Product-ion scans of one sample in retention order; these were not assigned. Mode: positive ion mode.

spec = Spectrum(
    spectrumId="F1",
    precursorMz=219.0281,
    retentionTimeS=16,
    ms2={90.9762: 5, 129.0027: 20, 129.1023: 3, 130.0036: 4, 147.0122: 19, 149.9957: 3, 155.0204: 3, 159.0136: 5, 160.0150: 2, 161.0279: 11, 171.0101: 2, 173.0329: 4, 177.0229: 22, 178.0247: 3, 200.9718: 5, 202.1000: 3, 207.0581: 2, 219.0309: 100}
)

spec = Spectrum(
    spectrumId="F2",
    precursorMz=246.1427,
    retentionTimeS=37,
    ms2={84.0423: 14, 86.0945: 36, 113.0347: 100, 114.0624: 13, 118.0876: 33, 123.0461: 15, 132.1073: 18, 142.0500: 13, 157.0956: 35, 183.1128: 14, 184.1008: 14, 186.0805: 14, 194.1165: 13, 201.1293: 17, 229.1147: 49, 230.1056: 18, 230.1363: 18, 246.1391: 46}
)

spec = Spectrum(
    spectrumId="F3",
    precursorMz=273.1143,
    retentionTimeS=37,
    ms2={81.0696: 61, 113.0839: 59, 118.0907: 57, 132.1003: 55, 140.0230: 59, 140.1149: 57, 149.0284: 64, 166.0909: 54, 173.0930: 71, 187.0235: 57, 192.0453: 55, 195.1139: 54, 230.1325: 62, 232.0050: 57, 244.1263: 61, 254.0977: 100, 256.1253: 93, 267.3260: 71}
)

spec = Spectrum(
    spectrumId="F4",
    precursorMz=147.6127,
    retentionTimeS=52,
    ms2={75.0916: 4, 84.0794: 9, 85.0271: 7, 94.0720: 6, 95.0666: 5, 100.0728: 5, 102.0793: 5, 103.0564: 7, 107.0484: 100, 108.0543: 4, 112.1152: 18, 113.0616: 5, 120.0819: 5, 121.0658: 10, 129.1374: 5, 130.0523: 16, 130.0858: 6, 139.1005: 14}
)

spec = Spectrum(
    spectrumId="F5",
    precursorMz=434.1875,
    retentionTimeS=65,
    ms2={127.0877: 10, 136.0555: 5, 158.0854: 6, 169.0960: 19, 170.0635: 6, 173.0817: 6, 201.0678: 8, 205.1235: 6, 254.0996: 6, 257.1923: 6, 271.1666: 6, 272.1431: 6, 293.0076: 7, 317.0818: 6, 340.0704: 6, 432.1667: 6, 432.2191: 9, 434.1844: 100}
)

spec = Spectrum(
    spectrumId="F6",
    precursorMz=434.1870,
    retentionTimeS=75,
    ms2={152.0817: 4, 157.1026: 3, 158.0731: 3, 169.0971: 17, 201.0678: 6, 215.1235: 3, 219.1403: 3, 233.1280: 3, 250.1358: 5, 263.1253: 3, 264.0427: 3, 301.1688: 3, 304.1106: 3, 307.1317: 3, 335.1285: 5, 398.1432: 7, 416.1794: 4, 434.1880: 100}
)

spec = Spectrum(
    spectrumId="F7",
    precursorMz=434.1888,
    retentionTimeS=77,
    ms2={112.1143: 3, 116.0700: 3, 127.0815: 3, 133.9894: 3, 159.0551: 6, 169.0964: 4, 169.1111: 3, 174.1107: 5, 201.0791: 5, 272.1080: 3, 272.1356: 3, 352.0338: 3, 376.1406: 3, 392.1734: 4, 416.1759: 6, 416.2137: 3, 432.1444: 4, 434.1890: 100}
)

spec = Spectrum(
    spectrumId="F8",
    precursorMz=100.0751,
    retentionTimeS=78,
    ms2={76.6655: 11, 100.0747: 100}
)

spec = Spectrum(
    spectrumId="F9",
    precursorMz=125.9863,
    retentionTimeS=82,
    ms2={84.9589: 100, 125.9870: 5}
)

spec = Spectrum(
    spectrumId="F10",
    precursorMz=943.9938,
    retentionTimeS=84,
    ms2={138.0513: 6, 143.0363: 5, 184.0938: 7, 230.0970: 7, 249.0224: 6, 426.2290: 5, 468.0213: 6, 527.1895: 5, 534.3320: 6, 541.5951: 10, 553.6729: 6, 557.1830: 6, 590.2780: 5, 642.2098: 5, 675.1413: 5, 693.0726: 5, 924.2535: 7, 943.9896: 100}
)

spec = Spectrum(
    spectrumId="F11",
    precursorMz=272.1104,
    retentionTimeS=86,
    ms2={84.0887: 6, 86.1008: 7, 97.1325: 7, 100.0730: 7, 101.0700: 6, 117.0906: 7, 127.0864: 13, 132.9620: 7, 135.1146: 6, 160.1111: 6, 169.0477: 6, 172.9922: 6, 175.1154: 6, 185.1657: 6, 196.1046: 11, 243.1657: 7, 261.1409: 6, 272.1064: 100}
)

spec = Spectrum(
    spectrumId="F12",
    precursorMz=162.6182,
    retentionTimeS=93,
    ms2={84.0794: 5, 100.0774: 4, 112.0898: 3, 112.1138: 5, 113.0910: 2, 120.0807: 3, 121.0295: 2, 122.0372: 3, 129.1401: 12, 137.0595: 100, 138.0593: 5, 139.0921: 4, 140.1075: 3, 144.0621: 2, 146.1643: 40, 149.0818: 2, 151.0764: 3, 154.1049: 22}
)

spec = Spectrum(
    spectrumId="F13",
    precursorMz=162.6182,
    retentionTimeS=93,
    ms2={84.0795: 6, 100.0763: 11, 112.1089: 5, 120.0813: 2, 129.1399: 9, 137.0597: 100, 138.0626: 5, 146.1664: 23, 154.1051: 19}
)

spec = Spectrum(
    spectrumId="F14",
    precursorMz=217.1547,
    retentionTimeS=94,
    ms2={81.0711: 8, 84.0417: 10, 84.0823: 15, 86.0956: 13, 105.0681: 7, 110.0693: 7, 114.0614: 10, 118.0833: 14, 132.1011: 10, 161.1330: 7, 165.0910: 13, 167.0309: 9, 170.0611: 13, 173.1263: 10, 191.0699: 11, 198.0722: 11, 200.1260: 12, 217.1551: 100}
)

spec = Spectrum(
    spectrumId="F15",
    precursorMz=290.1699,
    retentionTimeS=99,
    ms2={84.0835: 29, 86.0952: 67, 113.0699: 29, 114.0669: 41, 131.0805: 63, 132.1033: 50, 136.0739: 33, 143.1173: 97, 152.0570: 26, 159.0771: 100, 171.1132: 31, 185.1644: 49, 189.1200: 27, 201.1249: 68, 203.1390: 27, 213.1608: 79, 272.1573: 80, 288.1942: 27}
)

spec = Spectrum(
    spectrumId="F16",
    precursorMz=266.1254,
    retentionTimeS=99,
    ms2={84.0815: 7, 86.0949: 6, 110.0720: 6, 116.0728: 6, 117.0612: 5, 150.0772: 100, 151.0792: 15, 206.1174: 11, 209.1288: 5, 219.1103: 5, 237.1337: 7, 247.1096: 5, 249.0902: 8, 250.1573: 5, 251.0711: 5, 264.1114: 5, 264.1323: 5, 266.1216: 63}
)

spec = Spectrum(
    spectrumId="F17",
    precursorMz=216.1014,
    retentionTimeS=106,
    ms2={84.0784: 15, 86.0930: 12, 96.0442: 14, 116.0656: 6, 121.0657: 55, 129.1015: 51, 130.0579: 7, 130.0876: 10, 148.0919: 7, 158.1129: 11, 170.1560: 9, 171.1130: 9, 172.1378: 11, 175.1177: 6, 183.0534: 7, 184.0932: 8, 193.1298: 9, 216.1044: 100}
)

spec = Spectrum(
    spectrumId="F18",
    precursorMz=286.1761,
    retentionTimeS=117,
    ms2={84.0800: 26, 86.0954: 33, 110.0723: 12, 116.0669: 24, 127.0885: 18, 129.1014: 20, 136.0745: 22, 143.1172: 15, 155.0828: 56, 175.1110: 12, 185.1673: 13, 201.1206: 12, 214.0940: 17, 219.1521: 14, 263.1558: 13, 266.1503: 15, 268.1263: 15, 286.1740: 100}
)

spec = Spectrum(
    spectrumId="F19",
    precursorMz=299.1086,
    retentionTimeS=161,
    ms2={84.0820: 5, 86.0945: 10, 143.1175: 12, 167.0726: 6, 171.1135: 15, 179.0352: 4, 188.0793: 4, 193.1280: 3, 209.0791: 6, 213.0460: 5, 226.0524: 3, 252.1398: 4, 255.1053: 4, 268.1761: 4, 279.1261: 6, 297.1284: 5, 297.1740: 8, 299.1088: 100}
)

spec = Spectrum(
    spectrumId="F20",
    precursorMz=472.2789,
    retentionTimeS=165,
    ms2={86.0949: 12, 132.1038: 18, 137.0586: 21, 156.0787: 11, 206.1183: 51, 215.1397: 9, 229.1537: 9, 242.1572: 8, 272.1608: 13, 293.1753: 8, 453.1813: 8, 455.2486: 19, 456.2766: 18, 469.1930: 9, 470.1966: 18, 470.2463: 9, 470.2962: 19, 472.2820: 100}
)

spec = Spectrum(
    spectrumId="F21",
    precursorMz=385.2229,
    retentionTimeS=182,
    ms2={86.0960: 14, 112.1140: 12, 136.0749: 13, 162.0557: 10, 169.0975: 10, 185.1238: 10, 187.1484: 12, 205.0621: 11, 212.1103: 10, 265.0829: 18, 291.0585: 10, 297.1124: 13, 323.0910: 18, 341.0971: 15, 347.1833: 11, 365.2051: 25, 383.2011: 28, 385.2235: 100}
)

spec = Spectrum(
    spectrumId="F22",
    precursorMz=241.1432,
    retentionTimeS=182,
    ms2={115.0519: 10, 129.0558: 22, 134.1369: 12, 151.0757: 10, 152.0737: 14, 153.0860: 12, 157.0857: 12, 164.0767: 10, 177.1244: 11, 194.1576: 11, 195.1433: 18, 210.0638: 13, 217.0476: 12, 220.1396: 11, 224.1229: 13, 231.1045: 15, 231.1479: 12, 241.1451: 100}
)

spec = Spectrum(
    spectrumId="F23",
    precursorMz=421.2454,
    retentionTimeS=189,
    ms2={86.0951: 78, 120.0818: 46, 190.0670: 28, 192.1530: 29, 213.1605: 66, 226.1558: 54, 229.1517: 29, 252.1300: 46, 254.1464: 33, 279.1346: 100, 288.1383: 39, 315.6721: 27, 323.2109: 43, 351.2029: 60, 363.1563: 31, 419.1901: 38, 419.2320: 62, 421.2393: 56}
)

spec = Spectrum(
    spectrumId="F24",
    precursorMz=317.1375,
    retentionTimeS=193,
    ms2={86.0950: 9, 107.0478: 9, 129.1010: 11, 133.0650: 26, 160.1314: 21, 179.0728: 12, 187.0731: 14, 205.0837: 13, 221.1004: 6, 253.1609: 7, 255.1125: 12, 256.1197: 9, 263.1090: 10, 281.1164: 100, 282.1192: 12, 301.1166: 19, 302.0968: 7, 315.1887: 10}
)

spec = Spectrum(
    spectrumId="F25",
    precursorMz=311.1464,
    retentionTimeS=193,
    ms2={83.0852: 16, 86.0974: 24, 97.0659: 11, 107.0454: 19, 119.0878: 14, 126.0873: 21, 142.0822: 15, 159.0745: 18, 173.1001: 11, 215.0869: 14, 255.1680: 11, 267.1735: 15, 270.1644: 11, 275.1251: 15, 291.1782: 12, 309.1756: 15, 309.2250: 11, 311.1473: 100}
)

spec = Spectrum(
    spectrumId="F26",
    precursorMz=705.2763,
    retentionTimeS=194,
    ms2={185.0925: 14, 203.1051: 17, 287.1169: 15, 443.1671: 40, 461.1699: 57, 462.1724: 16, 507.1625: 13, 578.2248: 41, 579.2296: 14, 616.2156: 15, 677.2834: 26, 701.8473: 16, 702.3718: 31, 702.4282: 13, 703.2618: 21, 703.3685: 26, 703.4772: 14, 705.2774: 100}
)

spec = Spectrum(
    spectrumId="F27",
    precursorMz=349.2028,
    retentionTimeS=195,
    ms2={86.0950: 61, 117.0688: 51, 120.0801: 84, 123.0807: 41, 131.0864: 63, 136.0629: 70, 137.0612: 46, 220.0768: 41, 267.1768: 54, 285.1801: 72, 286.2000: 56, 304.2051: 100, 309.1147: 47, 313.1748: 59, 325.6573: 42, 331.1822: 56, 347.1905: 85, 347.2273: 59}
)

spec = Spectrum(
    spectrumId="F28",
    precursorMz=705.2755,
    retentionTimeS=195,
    ms2={178.1046: 31, 201.0696: 30, 213.1405: 30, 236.1282: 31, 253.1318: 62, 295.1143: 36, 298.1660: 28, 387.1171: 27, 397.1037: 27, 443.1660: 52, 461.1664: 97, 462.1650: 34, 578.2119: 100, 579.2097: 37, 702.2812: 29, 702.3392: 34, 702.3997: 74, 702.8943: 42}
)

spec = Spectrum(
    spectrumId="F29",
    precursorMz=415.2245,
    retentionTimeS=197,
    ms2={86.0952: 52, 116.0713: 16, 120.0830: 21, 137.0622: 31, 143.1204: 19, 159.0941: 19, 173.1284: 16, 187.1021: 14, 191.1182: 21, 205.0794: 15, 220.1340: 14, 237.1590: 26, 267.1748: 19, 377.2771: 20, 395.2503: 14, 413.2498: 96, 413.2927: 25, 415.2270: 100}
)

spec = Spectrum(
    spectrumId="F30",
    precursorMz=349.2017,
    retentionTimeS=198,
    ms2={86.0965: 87, 123.0459: 35, 147.0786: 30, 159.0905: 24, 199.1027: 22, 219.1164: 25, 227.1074: 31, 251.1817: 21, 283.1686: 33, 285.1830: 27, 286.1904: 34, 299.0849: 24, 305.2234: 29, 329.1740: 44, 331.1777: 29, 342.1673: 27, 347.1804: 84, 347.2336: 100}
)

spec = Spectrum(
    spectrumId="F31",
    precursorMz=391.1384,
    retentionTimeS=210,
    ms2={86.0960: 9, 120.0822: 16, 122.0362: 6, 137.0597: 100, 138.0611: 7, 149.0603: 6, 199.1772: 15, 225.0932: 6, 227.1751: 20, 233.1281: 7, 233.1649: 15, 261.1561: 16, 279.1770: 7, 353.1017: 10, 355.1104: 8, 373.1313: 15, 389.1909: 12, 389.2296: 6}
)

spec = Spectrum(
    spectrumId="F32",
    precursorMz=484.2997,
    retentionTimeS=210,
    ms2={86.0952: 14, 110.0701: 4, 120.0820: 17, 129.1009: 9, 156.0770: 11, 173.1288: 4, 183.0823: 4, 191.1143: 4, 199.1029: 4, 199.1434: 5, 200.1034: 4, 201.1263: 4, 202.1258: 4, 265.1482: 4, 481.2818: 4, 482.2364: 7, 482.2851: 21, 484.2999: 100}
)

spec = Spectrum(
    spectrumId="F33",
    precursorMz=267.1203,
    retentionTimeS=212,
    ms2={107.0455: 6, 107.0855: 10, 113.0572: 4, 120.0821: 4, 137.0197: 4, 141.0699: 4, 151.1268: 4, 160.0412: 5, 190.0989: 4, 195.9998: 5, 205.1202: 6, 210.0253: 5, 231.0596: 4, 248.1249: 6, 252.0868: 5, 265.0917: 5, 265.1100: 4, 267.1218: 100}
)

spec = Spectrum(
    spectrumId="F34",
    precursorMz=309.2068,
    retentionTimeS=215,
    ms2={79.0546: 23, 86.0940: 24, 117.0682: 33, 125.0988: 26, 137.0926: 43, 165.1248: 31, 181.1218: 25, 196.1326: 30, 221.1023: 24, 263.0535: 23, 263.1984: 26, 273.1914: 44, 274.1816: 25, 291.1078: 22, 291.1990: 55, 293.2186: 37, 301.1679: 24, 309.2086: 100}
)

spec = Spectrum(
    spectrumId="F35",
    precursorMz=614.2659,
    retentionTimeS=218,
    ms2={148.0032: 48, 208.0637: 18, 337.2489: 36, 395.2562: 22, 411.2487: 22, 462.2683: 100, 463.2661: 30, 480.2776: 44, 484.2438: 34, 498.2924: 40, 502.2564: 37, 520.2693: 39, 533.3217: 16, 534.2134: 16, 536.2339: 31, 536.2573: 32, 538.2820: 22, 596.2604: 18}
)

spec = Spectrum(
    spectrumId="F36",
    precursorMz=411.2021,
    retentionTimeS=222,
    ms2={86.0966: 12, 95.0888: 9, 117.0674: 10, 120.0817: 14, 235.0600: 85, 237.0812: 13, 260.1463: 9, 275.1261: 29, 291.1239: 100, 309.1328: 21, 327.1521: 10, 374.2051: 9, 375.1823: 10, 392.1994: 9, 393.1895: 9, 395.2054: 8, 409.2493: 11, 409.2808: 11}
)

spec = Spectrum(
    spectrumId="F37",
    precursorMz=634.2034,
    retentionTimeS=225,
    ms2={120.0807: 2, 188.0711: 2, 462.2626: 4, 463.2659: 3, 500.2116: 11, 501.2172: 3, 518.2266: 5, 536.1521: 3, 536.2339: 100, 537.2394: 27, 538.2367: 5, 539.2521: 2, 554.2469: 10, 555.2430: 3, 616.2026: 2, 632.3050: 4}
)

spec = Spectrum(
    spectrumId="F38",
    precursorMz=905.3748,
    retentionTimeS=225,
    ms2={208.0648: 9, 295.2002: 8, 337.2507: 20, 395.2576: 10, 462.2675: 100, 463.2637: 14, 464.2684: 15, 480.2684: 17, 484.2497: 19, 498.2868: 57, 499.2886: 16, 500.2968: 9, 502.2606: 12, 516.3022: 9, 520.2686: 53, 521.2654: 20, 538.2833: 14, 618.2357: 24}
)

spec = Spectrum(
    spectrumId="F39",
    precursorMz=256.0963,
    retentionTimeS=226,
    ms2={81.0676: 55, 83.0489: 61, 87.0425: 57, 95.0783: 68, 107.0503: 66, 109.0962: 52, 137.0253: 61, 144.0826: 55, 155.8294: 73, 191.0795: 61, 195.0790: 66, 196.1012: 70, 199.0739: 100, 200.0792: 57, 228.1056: 57, 237.0497: 66, 237.1563: 82, 239.0318: 57}
)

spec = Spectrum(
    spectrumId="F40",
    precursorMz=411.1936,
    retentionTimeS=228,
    ms2={119.0495: 22, 134.0365: 7, 145.0287: 43, 147.0444: 48, 149.0589: 13, 177.0547: 96, 178.0565: 9, 218.1172: 12, 235.0621: 19, 235.1450: 46, 236.1498: 11, 248.1254: 10, 265.1513: 33, 275.1235: 12, 291.1252: 18, 309.1263: 12, 409.2828: 12, 411.1951: 100}
)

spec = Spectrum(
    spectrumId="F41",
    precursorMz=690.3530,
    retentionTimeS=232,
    ms2={126.0246: 21, 199.1790: 64, 225.1690: 17, 227.1756: 37, 316.1511: 22, 389.2570: 19, 462.2732: 31, 513.2935: 17, 516.2877: 18, 518.7891: 21, 534.1909: 32, 577.2736: 17, 589.9670: 17, 652.1995: 17, 687.8615: 17, 688.2477: 21, 688.4003: 32, 690.3464: 100}
)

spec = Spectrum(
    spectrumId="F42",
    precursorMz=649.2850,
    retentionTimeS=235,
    ms2={140.0726: 14, 204.0650: 21, 227.1201: 16, 303.1291: 11, 305.1516: 40, 306.1510: 10, 321.1451: 18, 418.1704: 10, 419.1773: 12, 476.1887: 29, 477.1876: 32, 478.2005: 11, 498.2907: 10, 509.2097: 11, 516.1895: 11, 552.2059: 18, 617.2604: 41, 649.2846: 100}
)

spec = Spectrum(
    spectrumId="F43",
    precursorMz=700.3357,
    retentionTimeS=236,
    ms2={129.1034: 11, 137.0600: 9, 167.0727: 9, 225.1370: 13, 271.1432: 17, 283.1421: 16, 301.1536: 11, 325.1636: 12, 450.1677: 83, 451.1774: 48, 453.1725: 8, 462.2630: 9, 498.2932: 8, 573.2303: 11, 574.2441: 13, 575.2422: 10, 698.3226: 78, 700.3359: 100}
)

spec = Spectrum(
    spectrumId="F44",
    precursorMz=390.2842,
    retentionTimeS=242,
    ms2={86.0953: 16, 104.0694: 76, 167.1026: 14, 181.0493: 16, 204.1587: 21, 207.1333: 17, 295.1562: 15, 311.1020: 17, 327.1140: 19, 329.2529: 14, 353.2137: 17, 353.2488: 32, 354.2576: 14, 358.2214: 15, 371.2490: 42, 371.7370: 15, 372.2592: 18, 390.2848: 100}
)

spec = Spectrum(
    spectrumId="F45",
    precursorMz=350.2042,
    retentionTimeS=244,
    ms2={171.1105: 17, 185.1333: 16, 197.1353: 25, 239.1785: 21, 257.1870: 49, 271.1713: 14, 285.1203: 16, 285.1870: 68, 286.1852: 16, 289.1765: 16, 295.2344: 17, 303.1965: 100, 305.1996: 16, 315.1984: 21, 317.1813: 15, 331.1949: 23, 348.1946: 18, 350.2029: 27}
)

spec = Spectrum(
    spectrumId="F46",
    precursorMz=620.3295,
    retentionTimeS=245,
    ms2={120.0850: 17, 129.1002: 17, 136.0742: 14, 137.0610: 16, 206.1183: 51, 277.1936: 43, 395.2631: 13, 454.2687: 28, 455.2849: 17, 472.2757: 23, 484.2536: 16, 502.2608: 59, 519.3782: 32, 520.2668: 69, 521.2557: 16, 617.3254: 14, 618.2311: 15, 620.3286: 100}
)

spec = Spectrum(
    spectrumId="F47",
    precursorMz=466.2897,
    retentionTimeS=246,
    ms2={86.0968: 8, 113.0980: 7, 120.0758: 5, 144.0663: 5, 156.0760: 11, 161.0966: 6, 180.0792: 6, 213.1619: 5, 272.1751: 6, 350.8230: 5, 393.1768: 5, 420.2852: 10, 433.3357: 5, 463.2755: 11, 464.2108: 12, 464.2708: 7, 464.2969: 13, 466.2917: 100}
)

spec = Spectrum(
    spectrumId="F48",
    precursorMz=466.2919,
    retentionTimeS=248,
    ms2={120.0794: 7, 126.0915: 5, 156.0753: 8, 157.0670: 5, 188.1482: 5, 237.1637: 5, 288.1699: 6, 295.1282: 5, 362.2076: 6, 422.3073: 7, 448.3140: 6, 449.2792: 5, 451.2737: 7, 463.1925: 7, 464.2204: 8, 464.2592: 14, 464.2997: 27, 466.2914: 100}
)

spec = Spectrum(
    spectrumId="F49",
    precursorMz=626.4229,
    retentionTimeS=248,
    ms2={115.0874: 9, 185.1320: 6, 198.1228: 5, 206.1175: 6, 215.1387: 5, 216.1322: 7, 227.1807: 10, 242.1502: 5, 298.2121: 9, 329.0662: 5, 329.2064: 6, 357.0887: 5, 513.3363: 9, 608.4195: 9, 609.3755: 5, 623.3242: 7, 624.3658: 7, 626.4236: 100}
)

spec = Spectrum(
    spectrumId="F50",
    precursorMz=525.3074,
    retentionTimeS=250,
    ms2={86.0983: 40, 120.0806: 39, 136.0758: 19, 213.1248: 20, 219.1515: 28, 247.1414: 20, 248.1455: 19, 279.1689: 61, 280.1785: 28, 287.1833: 17, 302.1617: 22, 360.2357: 16, 493.2212: 19, 508.2985: 22, 522.3171: 19, 522.3537: 21, 523.3186: 46, 525.3078: 100}
)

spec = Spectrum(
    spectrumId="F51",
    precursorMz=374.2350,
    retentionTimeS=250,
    ms2={81.0694: 11, 121.1028: 10, 157.1057: 9, 196.1305: 8, 219.0859: 8, 260.1837: 12, 279.2241: 12, 280.1340: 12, 301.1212: 8, 313.2252: 10, 354.1690: 10, 354.2481: 16, 355.2697: 9, 358.2547: 10, 372.1875: 17, 372.2266: 20, 372.2743: 40, 374.2337: 100}
)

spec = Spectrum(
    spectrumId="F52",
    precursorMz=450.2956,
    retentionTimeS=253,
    ms2={109.1000: 7, 135.1139: 7, 136.0740: 6, 140.0698: 8, 161.1310: 10, 171.1155: 7, 175.1488: 6, 177.0539: 5, 251.1736: 6, 265.2139: 6, 404.2892: 14, 405.2853: 11, 422.2225: 6, 436.2212: 6, 448.2398: 8, 448.2760: 10, 448.3058: 16, 450.2974: 100}
)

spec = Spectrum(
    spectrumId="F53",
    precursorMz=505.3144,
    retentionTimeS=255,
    ms2={86.0958: 42, 119.0869: 30, 121.0631: 30, 135.1162: 38, 171.1175: 29, 189.1264: 39, 205.1229: 38, 207.1395: 72, 229.1624: 29, 355.0821: 37, 441.2944: 45, 451.2882: 61, 469.2924: 56, 485.2843: 34, 487.2973: 31, 502.2630: 47, 503.3055: 52, 505.3180: 100}
)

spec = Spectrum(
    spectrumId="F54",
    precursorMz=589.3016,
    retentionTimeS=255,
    ms2={86.0963: 13, 120.0785: 12, 297.1244: 14, 299.1415: 12, 317.2233: 10, 333.1856: 20, 343.1687: 30, 344.1725: 10, 346.1846: 15, 424.2561: 11, 464.2139: 46, 465.2277: 30, 466.2311: 10, 476.2754: 21, 586.2384: 10, 586.3376: 13, 587.2800: 11, 589.3074: 100}
)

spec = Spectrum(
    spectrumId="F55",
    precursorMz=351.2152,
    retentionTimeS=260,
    ms2={123.1161: 25, 124.0767: 13, 161.1323: 12, 181.1233: 11, 197.1249: 15, 209.1013: 11, 226.1720: 13, 257.1852: 13, 275.2059: 13, 285.1934: 15, 303.1938: 28, 313.1778: 11, 315.1906: 20, 317.2164: 16, 333.2047: 24, 349.1643: 13, 349.1974: 25, 351.2119: 100}
)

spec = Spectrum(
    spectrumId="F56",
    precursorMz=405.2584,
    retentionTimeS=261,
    ms2={86.0944: 34, 98.0972: 100, 112.1151: 58, 159.1184: 49, 191.1025: 36, 211.1790: 97, 227.1421: 47, 239.1680: 34, 335.2413: 57, 353.2444: 77, 369.2379: 39, 371.2578: 84, 387.2252: 46, 389.2638: 85, 394.2284: 38, 403.1632: 47, 403.2385: 42, 405.2570: 48}
)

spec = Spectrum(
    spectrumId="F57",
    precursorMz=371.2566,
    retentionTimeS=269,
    ms2={95.0870: 38, 121.0828: 36, 173.1407: 44, 182.1545: 47, 207.1234: 44, 209.1382: 40, 211.1523: 46, 229.1643: 41, 245.1498: 39, 259.1760: 40, 293.2195: 53, 311.2003: 36, 316.2006: 43, 326.1536: 37, 355.2655: 100, 369.1584: 41, 369.1832: 36, 369.2275: 93}
)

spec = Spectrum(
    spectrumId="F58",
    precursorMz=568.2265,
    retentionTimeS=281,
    ms2={373.2728: 6, 393.2085: 11, 394.2076: 5, 411.2186: 41, 412.2221: 11, 429.2275: 21, 447.2391: 26, 448.2514: 10, 491.1624: 5, 509.1812: 7, 527.2015: 57, 528.2001: 9, 529.1903: 7, 530.2516: 5, 545.2059: 100, 546.2128: 33, 547.2148: 7, 566.3771: 6}
)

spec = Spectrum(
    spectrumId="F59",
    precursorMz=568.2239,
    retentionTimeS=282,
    ms2={86.0955: 4, 355.2633: 8, 373.2927: 6, 393.2111: 26, 411.2182: 25, 412.2241: 14, 429.2278: 35, 430.2336: 10, 447.2378: 20, 465.2374: 7, 509.1851: 15, 510.1977: 9, 527.1971: 56, 528.2006: 11, 545.2073: 100, 546.2136: 10, 547.2183: 6, 565.3334: 5}
)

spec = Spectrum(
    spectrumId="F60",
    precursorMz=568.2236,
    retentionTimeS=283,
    ms2={355.2646: 7, 393.2117: 21, 394.2134: 10, 411.2196: 52, 412.2228: 16, 415.2109: 5, 429.2300: 25, 430.2392: 8, 447.2428: 17, 448.2473: 5, 465.2490: 7, 509.1863: 8, 527.1994: 66, 528.1973: 18, 545.1491: 6, 545.2082: 100, 546.2151: 27, 568.2256: 5}
)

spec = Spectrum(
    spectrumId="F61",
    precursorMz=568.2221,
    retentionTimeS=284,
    ms2={250.0865: 6, 393.2112: 13, 394.2110: 8, 411.2209: 57, 412.2303: 6, 429.2284: 35, 430.2332: 6, 447.2419: 24, 465.2509: 8, 509.1909: 12, 527.1963: 49, 528.1927: 16, 529.2029: 9, 545.2094: 100, 546.2120: 20, 563.2165: 5, 565.3641: 7, 566.3181: 10}
)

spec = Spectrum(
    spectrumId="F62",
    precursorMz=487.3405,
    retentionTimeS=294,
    ms2={145.0999: 19, 159.1154: 25, 161.1308: 19, 173.1315: 23, 185.1320: 19, 187.1483: 24, 203.1423: 20, 221.1544: 31, 261.1497: 19, 423.3238: 21, 433.3093: 22, 441.2994: 26, 451.3198: 52, 453.3040: 25, 469.3304: 100, 470.3310: 29, 471.3084: 53, 487.3344: 69}
)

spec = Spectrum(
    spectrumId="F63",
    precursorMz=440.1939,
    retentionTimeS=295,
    ms2={145.0286: 17, 147.1160: 4, 173.1325: 4, 177.0553: 100, 178.0562: 8, 179.0603: 3, 265.1482: 4, 291.0643: 3, 294.2055: 3, 323.0902: 4, 323.1931: 4, 325.0997: 12, 329.1422: 3, 405.2670: 3, 413.2130: 4, 437.2562: 4, 438.2502: 7, 438.2908: 12}
)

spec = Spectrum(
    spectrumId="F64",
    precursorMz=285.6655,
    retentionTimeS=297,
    ms2={81.0712: 16, 156.0476: 15, 177.0873: 18, 183.1164: 16, 190.0920: 15, 191.1020: 19, 197.1085: 26, 206.1155: 52, 215.1210: 59, 224.1255: 88, 233.1321: 95, 242.1362: 55, 251.1413: 100, 260.1447: 81, 265.1536: 16, 270.9663: 14, 272.1537: 14, 274.1512: 19}
)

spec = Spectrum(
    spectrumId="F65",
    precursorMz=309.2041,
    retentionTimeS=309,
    ms2={97.0994: 5, 131.0833: 5, 169.1191: 5, 173.0679: 5, 214.1439: 5, 225.1362: 5, 239.1771: 5, 250.0985: 5, 259.1230: 4, 262.2189: 5, 271.1653: 5, 272.1522: 15, 273.1753: 6, 280.1506: 4, 288.8091: 6, 296.1346: 6, 307.1598: 8, 309.2048: 100}
)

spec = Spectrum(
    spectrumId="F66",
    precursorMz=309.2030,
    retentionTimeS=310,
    ms2={99.0440: 7, 125.0921: 6, 134.0587: 7, 153.1135: 7, 160.0698: 7, 167.1124: 8, 187.1128: 7, 197.0546: 8, 199.1089: 8, 214.1547: 7, 257.1509: 11, 263.1200: 15, 267.7567: 8, 268.1366: 8, 275.1680: 7, 293.1955: 7, 294.2484: 7, 309.2010: 100}
)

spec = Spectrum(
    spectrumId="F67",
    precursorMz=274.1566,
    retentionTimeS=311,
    ms2={107.0862: 31, 117.0741: 43, 121.1050: 43, 155.0654: 33, 158.0418: 45, 162.0621: 30, 188.0906: 31, 203.1403: 31, 209.1580: 30, 215.1146: 33, 224.1254: 83, 224.2729: 30, 232.1239: 50, 233.1301: 82, 233.1572: 32, 244.8513: 38, 260.1541: 45, 272.1581: 100}
)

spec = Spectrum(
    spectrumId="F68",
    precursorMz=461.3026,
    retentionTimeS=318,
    ms2={121.1023: 11, 129.0667: 13, 159.1224: 12, 168.0811: 12, 175.1134: 14, 180.0838: 13, 201.1610: 18, 218.0861: 14, 274.1470: 26, 337.1769: 31, 393.2410: 30, 397.3098: 12, 441.3166: 22, 443.2910: 19, 450.2610: 12, 458.3539: 26, 459.3037: 24, 461.3011: 100}
)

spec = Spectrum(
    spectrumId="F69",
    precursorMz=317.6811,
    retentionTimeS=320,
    ms2={81.0697: 24, 97.9898: 18, 133.0982: 19, 175.1460: 19, 187.1521: 23, 207.1145: 26, 247.1311: 22, 265.1063: 31, 265.1524: 32, 271.2119: 21, 286.1205: 19, 298.2774: 20, 303.6672: 49, 306.1716: 100, 306.2156: 21, 306.6737: 32, 308.1805: 22, 315.1788: 53}
)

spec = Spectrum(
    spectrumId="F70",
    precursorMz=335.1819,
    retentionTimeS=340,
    ms2={85.0283: 11, 109.0981: 13, 135.1185: 12, 138.0141: 11, 165.0933: 17, 205.0673: 13, 207.0865: 11, 232.1624: 13, 256.0847: 11, 306.1660: 18, 312.1898: 13, 314.1832: 16, 317.1759: 17, 322.1560: 18, 324.2430: 12, 331.1764: 12, 333.2028: 28, 335.1824: 100}
)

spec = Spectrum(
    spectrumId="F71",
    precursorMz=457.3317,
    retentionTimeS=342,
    ms2={119.0839: 34, 131.0835: 36, 133.1046: 44, 147.1168: 42, 159.1164: 54, 163.1477: 37, 177.1639: 50, 190.1675: 39, 201.1630: 38, 219.1362: 35, 291.1955: 49, 421.3081: 37, 427.3192: 35, 437.3041: 73, 439.3092: 54, 440.3293: 38, 455.3169: 60, 457.3359: 100}
)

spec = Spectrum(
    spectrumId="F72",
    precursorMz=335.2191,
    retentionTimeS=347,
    ms2={81.0706: 11, 116.0664: 6, 120.0703: 7, 121.0982: 9, 125.0599: 7, 194.1964: 6, 199.1744: 8, 243.1224: 6, 251.1333: 7, 253.0816: 7, 279.2334: 13, 285.0933: 6, 310.1567: 10, 316.8398: 6, 320.1828: 7, 328.7579: 7, 333.1613: 7, 335.2206: 100}
)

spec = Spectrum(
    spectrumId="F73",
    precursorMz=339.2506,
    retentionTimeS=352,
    ms2={128.9833: 15, 142.1091: 9, 151.0302: 10, 173.0468: 10, 177.1176: 11, 180.1029: 9, 234.1441: 11, 247.1362: 9, 292.1521: 10, 299.1201: 11, 304.6960: 11, 314.1696: 9, 316.1932: 10, 328.1711: 19, 329.1663: 10, 330.1657: 10, 337.2019: 11, 339.2495: 100}
)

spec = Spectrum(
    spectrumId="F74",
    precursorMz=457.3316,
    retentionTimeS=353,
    ms2={109.1020: 24, 121.1011: 24, 123.1186: 22, 161.1333: 38, 163.1482: 42, 171.1175: 34, 189.1632: 36, 193.1581: 24, 207.1780: 33, 221.1501: 30, 259.1624: 24, 409.3116: 30, 437.3061: 31, 439.3208: 45, 440.3587: 36, 455.2180: 24, 455.3047: 49, 457.3355: 100}
)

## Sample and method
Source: Mus musculus
MS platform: maXis
Study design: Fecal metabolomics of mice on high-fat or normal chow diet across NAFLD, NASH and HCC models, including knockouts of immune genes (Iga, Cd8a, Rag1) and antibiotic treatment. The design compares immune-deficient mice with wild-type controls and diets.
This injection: antibiotics: none; method: reverse phase C18, ESI positive, maXis Impact HD; material: feces; time: 2-3 months; treatment: normal chow diet; extract: ethanol-water (9:1); strain: FVB
Title: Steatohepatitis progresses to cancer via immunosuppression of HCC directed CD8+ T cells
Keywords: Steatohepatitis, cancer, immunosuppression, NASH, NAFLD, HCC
